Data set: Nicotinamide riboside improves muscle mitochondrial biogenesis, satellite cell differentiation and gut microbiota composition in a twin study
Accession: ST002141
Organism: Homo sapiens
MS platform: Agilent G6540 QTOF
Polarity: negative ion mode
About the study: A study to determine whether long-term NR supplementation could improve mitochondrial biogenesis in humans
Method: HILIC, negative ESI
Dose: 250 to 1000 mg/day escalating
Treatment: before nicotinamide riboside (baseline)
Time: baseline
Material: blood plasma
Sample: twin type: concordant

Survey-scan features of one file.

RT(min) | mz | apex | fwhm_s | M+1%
12.20 | 763.000 | 9.3e2 | 12 | -
12.20 | 901.009 | 7.8e2 | 13 | -
12.20 | 815.010 | 7.8e2 | 9 | -
12.20 | 943.006 | 7.6e2 | 23 | -
12.21 | 352.990 | 1.2e3 | 16 | -
12.21 | 506.999 | 9.9e2 | 10 | -
12.21 | 641.007 | 9.7e2 | 4 | -
12.21 | 568.996 | 9.3e2 | 7 | -
12.21 | 803.008 | 9.0e2 | 8 | -
12.21 | 652.997 | 8.7e2 | 12 | -
12.21 | 242.989 | 8.6e2 | 9 | -
12.21 | 272.997 | 7.5e2 | 13 | -
12.22 | 366.998 | 1.2e3 | 5 | -
12.22 | 328.990 | 9.5e2 | 11 | -
12.22 | 835.005 | 8.5e2 | 29 | -
12.22 | 639.007 | 7.8e2 | 5 | -
12.23 | 727.003 | 1.1e3 | 78 | -
12.23 | 446.999 | 1.1e3 | 19 | -
12.23 | 492.997 | 1.0e3 | 14 | -
12.23 | 522.993 | 9.7e2 | 5 | -
12.23 | 761.004 | 9.6e2 | 34 | -
12.23 | 781.004 | 9.4e2 | 36 | -
12.23 | 330.999 | 9.2e2 | 10 | -
12.23 | 601.005 | 8.7e2 | 5 | -
12.25 | 671.001 | 1.1e3 | 18 | -
12.25 | 364.991 | 9.4e2 | 15 | -
12.26 | 282.999 | 8.8e2 | 10 | -
12.27 | 597.003 | 1.1e3 | 20 | -
12.27 | 226.992 | 1.0e3 | 8 | -
12.27 | 373.000 | 9.9e2 | 7 | -
12.27 | 292.991 | 9.4e2 | 15 | -
12.28 | 286.978 | 8.8e2 | 7 | -
12.28 | 838.993 | 8.2e2 | 5 | -
12.29 | 262.995 | 1.1e3 | 17 | -
12.29 | 551.002 | 1.1e3 | 10 | -
12.29 | 503.003 | 9.7e2 | 6 | -
12.29 | 697.010 | 9.3e2 | 4 | -
12.29 | 322.991 | 9.1e2 | 6 | -
12.29 | 681.010 | 8.3e2 | 6 | -
12.29 | 797.012 | 8.2e2 | 7 | -
12.29 | 983.015 | 7.5e2 | 12 | -
12.30 | 428.995 | 1.1e3 | 17 | -
12.30 | 694.998 | 1.1e3 | 13 | -
12.30 | 739.005 | 1.0e3 | 18 | -
12.30 | 675.006 | 9.8e2 | 17 | -
12.30 | 767.004 | 9.1e2 | 13 | -
12.30 | 412.994 | 8.9e2 | 4 | -
12.30 | 342.993 | 7.7e2 | 4 | -
12.31 | 518.998 | 1.1e3 | 13 | -
12.31 | 573.001 | 1.1e3 | 4 | -
12.31 | 578.997 | 1.1e3 | 4 | -
12.31 | 635.006 | 1.1e3 | 4 | -
12.31 | 562.995 | 9.2e2 | 4 | -
12.31 | 664.995 | 8.6e2 | 7 | -
12.31 | 807.013 | 7.6e2 | 3 | -
12.32 | 390.994 | 1.2e3 | 6 | -
12.32 | 258.998 | 1.1e3 | 7 | -
12.32 | 334.996 | 1.1e3 | 7 | -
12.32 | 444.988 | 8.8e2 | 6 | -
12.32 | 656.991 | 7.6e2 | 5 | -
12.33 | 596.995 | 1.1e3 | 4 | -
12.33 | 190.995 | 8.0e2 | 4 | -
12.34 | 626.996 | 1.1e3 | 6 | -
12.34 | 745.003 | 1.0e3 | 28 | -
12.34 | 613.001 | 1.0e3 | 48 | -
12.34 | 352.997 | 1.0e3 | 9 | -
12.34 | 625.001 | 9.8e2 | 14 | -
12.35 | 833.005 | 1.0e3 | 32 | -
12.35 | 708.997 | 8.3e2 | 5 | -
12.35 | 703.000 | 7.5e2 | 3 | -
12.36 | 544.994 | 1.1e3 | 8 | -
12.36 | 645.004 | 1.1e3 | 10 | -
12.36 | 415.003 | 1.1e3 | 4 | -
12.36 | 717.001 | 1.0e3 | 65 | -
12.37 | 238.995 | 8.9e2 | 23 | -
12.37 | 346.998 | 8.0e2 | 6 | -
12.38 | 236.981 | 1.1e3 | 17 | -
12.38 | 527.002 | 1.1e3 | 4 | -
12.38 | 512.993 | 1.1e3 | 7 | -
12.38 | 455.003 | 1.0e3 | 4 | -
12.38 | 701.007 | 9.9e2 | 9 | -
12.39 | 448.994 | 1.1e3 | 9 | -
12.39 | 366.999 | 1.1e3 | 8 | -
12.39 | 601.003 | 1.0e3 | 4 | -
12.39 | 735.007 | 9.1e2 | 6 | -
12.40 | 641.008 | 8.9e2 | 5 | -
12.40 | 933.012 | 7.5e2 | 30 | -
12.41 | 400.996 | 1.1e3 | 5 | -
12.41 | 716.993 | 9.2e2 | 4 | -
12.41 | 250.995 | 8.5e2 | 9 | -
12.41 | 886.998 | 8.0e2 | 21 | -
12.42 | 246.998 | 1.0e3 | 8 | -
12.42 | 704.998 | 9.8e2 | 23 | -
12.42 | 846.999 | 8.9e2 | 4 | -
12.42 | 872.993 | 8.2e2 | 8 | -
12.42 | 290.999 | 7.5e2 | 5 | -
12.43 | 249.001 | 8.0e2 | 4 | -
12.44 | 755.005 | 1.0e3 | 18 | -
12.45 | 596.997 | 1.0e3 | 4 | -
